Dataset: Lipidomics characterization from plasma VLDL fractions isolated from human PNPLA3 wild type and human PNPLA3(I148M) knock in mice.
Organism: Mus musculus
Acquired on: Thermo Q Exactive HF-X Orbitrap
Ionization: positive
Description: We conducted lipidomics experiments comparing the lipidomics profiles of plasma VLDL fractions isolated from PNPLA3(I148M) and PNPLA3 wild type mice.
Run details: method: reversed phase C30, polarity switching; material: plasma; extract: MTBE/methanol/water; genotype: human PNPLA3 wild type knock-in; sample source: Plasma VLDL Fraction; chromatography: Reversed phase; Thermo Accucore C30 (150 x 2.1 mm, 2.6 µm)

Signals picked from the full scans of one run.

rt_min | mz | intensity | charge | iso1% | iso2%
22.38 | 227.2118 | 5.0e5 | - | - | -
22.38 | 697.5902 | 4.0e5 | - | - | -
22.38 | 393.3204 | 3.9e5 | - | - | -
22.38 | 290.2339 | 3.9e5 | - | - | -
22.38 | 938.8543 | 3.1e5 | - | - | -
22.38 | 679.6350 | 2.8e5 | - | - | -
22.38 | 371.3153 | 2.6e5 | - | - | -
22.38 | 549.4817 | 2.5e5 | - | - | -
22.38 | 289.1621 | 2.4e5 | - | - | -
22.38 | 291.2537 | 2.3e5 | - | - | -
22.38 | 307.2490 | 2.2e5 | - | - | -
22.38 | 1000.9023 | 2.2e5 | - | - | -
22.38 | 213.0868 | 1.9e5 | - | - | -
22.38 | 674.6195 | 1.9e5 | - | - | -
22.38 | 210.0986 | 1.8e5 | - | - | -
22.38 | 687.6600 | 1.7e5 | - | - | -
22.38 | 201.0759 | 1.7e5 | - | - | -
22.40 | 474.3905 | 5.8e5 | - | - | -
22.40 | 277.1282 | 4.9e5 | - | - | -
22.40 | 363.3104 | 3.5e5 | - | - | -
22.40 | 338.2173 | 3.3e5 | - | - | -
22.40 | 351.3298 | 3.2e5 | - | - | -
22.40 | 940.8671 | 3.0e5 | 1 | 95 | -
22.40 | 446.3423 | 2.2e5 | - | - | -
22.40 | 533.5408 | 1.9e5 | - | - | -
22.40 | 591.5667 | 1.5e5 | - | - | -
22.40 | 225.2074 | 1.5e5 | - | - | -
22.41 | 959.8825 | 7.1e5 | 1 | 42 | -
22.41 | 231.1591 | 6.2e5 | - | - | -
22.41 | 278.2689 | 3.7e5 | - | - | -
22.41 | 262.0503 | 2.2e5 | - | - | -
22.41 | 364.3056 | 1.9e5 | - | - | -
22.41 | 211.1693 | 1.8e5 | - | - | -
22.41 | 1071.9389 | 1.7e5 | - | - | -
22.43 | 810.7916 | 8.0e5 | 1 | 67 | 21
22.43 | 866.8179 | 7.1e5 | 1 | 72 | -
22.43 | 537.5253 | 2.8e5 | - | - | -
22.43 | 982.8789 | 2.2e5 | - | - | -
22.43 | 571.4615 | 2.1e5 | - | - | -
22.43 | 341.1571 | 1.6e5 | - | - | -
22.44 | 990.8860 | 3.3e5 | 1 | 74 | -
22.44 | 259.1401 | 2.3e5 | - | - | -
22.44 | 565.5570 | 2.0e5 | - | - | -
22.44 | 757.6934 | 1.5e5 | - | - | -
22.46 | 867.7779 | 4.0e5 | - | - | -
22.46 | 875.7549 | 2.9e5 | 1 | 49 | -
22.46 | 325.1616 | 2.0e5 | - | - | -
22.46 | 1003.9036 | 1.6e5 | - | - | -
22.46 | 217.1199 | 1.6e5 | - | - | -
22.47 | 517.2566 | 4.3e5 | - | - | -
22.47 | 746.6596 | 3.0e5 | - | - | -
22.47 | 986.8925 | 2.8e5 | - | - | -
22.47 | 430.3642 | 1.9e5 | - | - | -
22.47 | 829.7992 | 1.4e5 | - | - | -
22.49 | 751.5181 | 5.4e5 | 1 | 52 | -
22.49 | 279.1440 | 1.7e5 | - | - | -
22.49 | 249.1565 | 1.6e5 | - | - | -
22.49 | 222.1348 | 1.5e5 | - | - | -
22.49 | 321.2644 | 1.5e5 | - | - | -
22.50 | 914.8546 | 6.2e5 | 1 | 69 | -
22.50 | 272.1548 | 2.8e5 | - | - | -
22.50 | 365.1922 | 1.4e5 | - | - | -
22.51 | 406.3292 | 3.5e5 | - | - | -
22.51 | 791.6897 | 1.9e5 | - | - | -
22.51 | 706.6477 | 1.9e5 | - | - | -
22.51 | 251.1254 | 1.7e5 | - | - | -
22.51 | 216.1456 | 1.4e5 | - | - | -
22.53 | 413.2662 | 4.3e5 | - | - | -
22.53 | 350.2664 | 4.0e5 | - | - | -
22.53 | 409.3121 | 3.5e5 | - | - | -
22.53 | 956.8657 | 3.0e5 | 1 | 60 | -
22.53 | 266.1728 | 2.8e5 | - | - | -
22.53 | 977.8865 | 2.4e5 | 1 | 62 | -
22.53 | 911.8071 | 2.4e5 | - | - | -
22.53 | 329.1935 | 1.8e5 | - | - | -
22.53 | 432.2383 | 1.7e5 | - | - | -
22.53 | 254.1111 | 1.6e5 | - | - | -
22.53 | 238.1163 | 1.4e5 | - | - | -
22.53 | 740.7028 | 1.4e5 | - | - | -
22.55 | 319.1725 | 4.3e5 | - | - | -
22.55 | 337.1045 | 3.1e5 | - | - | -
22.55 | 283.2244 | 2.8e5 | - | - | -
22.55 | 365.1360 | 2.5e5 | - | - | -
22.55 | 785.6889 | 2.3e5 | - | - | -
22.55 | 444.3236 | 1.9e5 | - | - | -
22.55 | 371.3675 | 1.6e5 | - | - | -
22.56 | 668.6361 | 2.7e5 | - | - | -
22.56 | 748.5252 | 2.6e5 | - | - | -
22.58 | 308.2432 | 2.2e5 | - | - | -
22.58 | 850.8230 | 2.0e5 | - | - | -
22.58 | 496.3849 | 1.4e5 | - | - | -
22.59 | 261.1097 | 5.5e5 | - | - | -
22.59 | 287.1466 | 2.0e5 | - | - | -
22.59 | 320.2559 | 2.0e5 | - | - | -
22.59 | 600.4686 | 1.5e5 | - | - | -
22.61 | 227.1002 | 3.1e5 | - | - | -
22.61 | 943.8090 | 2.0e5 | - | - | -
22.61 | 297.1671 | 1.5e5 | - | - | -
22.62 | 376.3186 | 4.7e5 | - | - | -
22.62 | 739.5728 | 3.0e5 | - | - | -
22.62 | 885.7880 | 2.5e5 | - | - | -
22.62 | 240.1454 | 1.9e5 | - | - | -
22.62 | 343.2241 | 1.7e5 | - | - | -
22.62 | 745.7552 | 1.5e5 | - | - | -
22.64 | 760.6666 | 4.4e5 | - | - | -
22.64 | 374.3028 | 4.3e5 | - | - | -
22.64 | 443.1832 | 3.0e5 | - | - | -
22.64 | 233.0784 | 2.5e5 | - | - | -
22.64 | 409.1984 | 2.1e5 | - | - | -
22.64 | 215.1753 | 1.8e5 | - | - | -
22.64 | 437.1934 | 1.8e5 | - | - | -
22.64 | 743.6779 | 1.8e5 | - | - | -
22.64 | 243.1566 | 1.7e5 | - | - | -
22.64 | 686.4396 | 1.7e5 | - | - | -
22.64 | 360.3237 | 1.7e5 | - | - | -
22.64 | 993.0676 | 1.5e5 | - | - | -
22.64 | 288.1301 | 1.5e5 | - | - | -
22.65 | 285.1308 | 7.8e5 | - | - | -
22.65 | 371.2768 | 7.8e5 | - | - | -
22.65 | 310.2352 | 5.8e5 | - | - | -
22.65 | 946.8797 | 3.1e5 | - | - | -
22.65 | 237.1332 | 2.6e5 | - | - | -
22.65 | 241.0956 | 2.2e5 | - | - | -
22.65 | 221.1013 | 1.9e5 | - | - | -
22.65 | 766.7181 | 1.8e5 | - | - | -
22.65 | 1042.0271 | 1.8e5 | - | - | -
22.65 | 466.3765 | 1.7e5 | - | - | -
22.65 | 301.1261 | 1.5e5 | - | - | -
22.65 | 309.2033 | 1.5e5 | - | - | -
22.65 | 305.1572 | 1.4e5 | - | - | -
22.65 | 969.8900 | 1.4e5 | - | - | -
22.67 | 355.2817 | 7.8e5 | 1 | 23 | -
22.67 | 215.1254 | 3.9e5 | - | - | -
22.67 | 341.2662 | 3.0e5 | - | - | -
22.67 | 265.1269 | 2.0e5 | - | - | -
22.67 | 311.2558 | 1.9e5 | - | - | -
22.67 | 876.8391 | 1.7e5 | - | - | -
22.67 | 1099.0923 | 1.7e5 | - | - | -
22.67 | 744.6728 | 1.6e5 | - | - | -
22.68 | 679.5755 | 5.4e5 | 1 | 53 | -
22.68 | 275.1234 | 4.7e5 | - | - | -
22.68 | 688.6391 | 3.7e5 | - | - | -
22.68 | 299.1097 | 3.4e5 | - | - | -
22.68 | 941.8718 | 2.8e5 | - | - | -
22.68 | 415.3033 | 2.7e5 | - | - | -
22.68 | 551.2410 | 2.6e5 | - | - | -
22.68 | 770.6903 | 2.6e5 | - | - | -
22.68 | 443.3343 | 2.4e5 | - | - | -
22.68 | 390.2979 | 2.3e5 | - | - | -
22.68 | 761.6726 | 2.3e5 | - | - | -
22.68 | 255.0854 | 2.2e5 | - | - | -
22.68 | 337.2343 | 1.8e5 | - | - | -
22.68 | 705.5909 | 1.8e5 | - | - | -
22.68 | 751.6330 | 1.8e5 | - | - | -
22.68 | 425.2871 | 1.8e5 | - | - | -
22.68 | 331.2094 | 1.7e5 | - | - | -
22.68 | 304.1211 | 1.6e5 | - | - | -
22.68 | 668.6185 | 1.6e5 | - | - | -
22.68 | 293.1970 | 1.6e5 | - | - | -
22.68 | 483.2719 | 1.6e5 | - | - | -
22.70 | 215.0791 | 4.2e5 | - | - | -
22.70 | 213.1097 | 4.0e5 | - | - | -
22.70 | 392.3135 | 3.7e5 | - | - | -
22.70 | 685.4364 | 3.3e5 | - | - | -
22.70 | 207.0851 | 3.1e5 | - | - | -
22.70 | 989.8623 | 2.0e5 | - | - | -
22.70 | 406.2931 | 1.9e5 | - | - | -
22.70 | 270.1425 | 1.8e5 | - | - | -
22.70 | 311.1447 | 1.7e5 | - | - | -
22.70 | 335.9782 | 1.6e5 | - | - | -
22.70 | 965.0362 | 1.5e5 | - | - | -
22.71 | 942.8848 | 6.3e5 | 1 | 60 | -
22.71 | 231.1201 | 1.7e5 | - | - | -
22.73 | 892.8617 | 2.7e5 | - | - | -
22.73 | 263.0815 | 1.8e5 | - | - | -
22.73 | 345.1883 | 1.8e5 | - | - | -
22.74 | 914.8536 | 6.1e5 | 1 | 68 | -
22.74 | 920.8646 | 4.3e5 | 1 | 61 | -
22.74 | 510.4048 | 3.1e5 | - | - | -
22.74 | 313.1619 | 1.6e5 | - | - | -
22.75 | 303.1801 | 7.9e5 | - | - | -
22.75 | 294.1550 | 3.2e5 | - | - | -
22.75 | 717.6140 | 2.8e5 | - | - | -
22.75 | 591.5687 | 2.5e5 | - | - | -
22.75 | 306.3002 | 2.3e5 | - | - | -
22.75 | 321.2645 | 2.0e5 | - | - | -
22.75 | 325.2598 | 1.7e5 | - | - | -
22.77 | 666.6591 | 7.9e5 | - | - | -
22.77 | 700.6069 | 6.0e5 | - | - | -
22.77 | 231.0936 | 5.2e5 | - | - | -
22.77 | 213.1597 | 5.1e5 | - | - | -
22.77 | 419.3155 | 4.8e5 | - | - | -
22.77 | 278.2688 | 3.9e5 | - | - | -
22.77 | 332.1492 | 3.4e5 | - | - | -
22.77 | 369.3000 | 2.8e5 | - | - | -
22.77 | 371.3153 | 2.6e5 | - | - | -
22.77 | 874.7857 | 2.2e5 | - | - | -
22.77 | 552.4785 | 2.1e5 | - | - | -
22.77 | 257.1144 | 2.0e5 | - | - | -
22.77 | 212.1758 | 1.9e5 | - | - | -
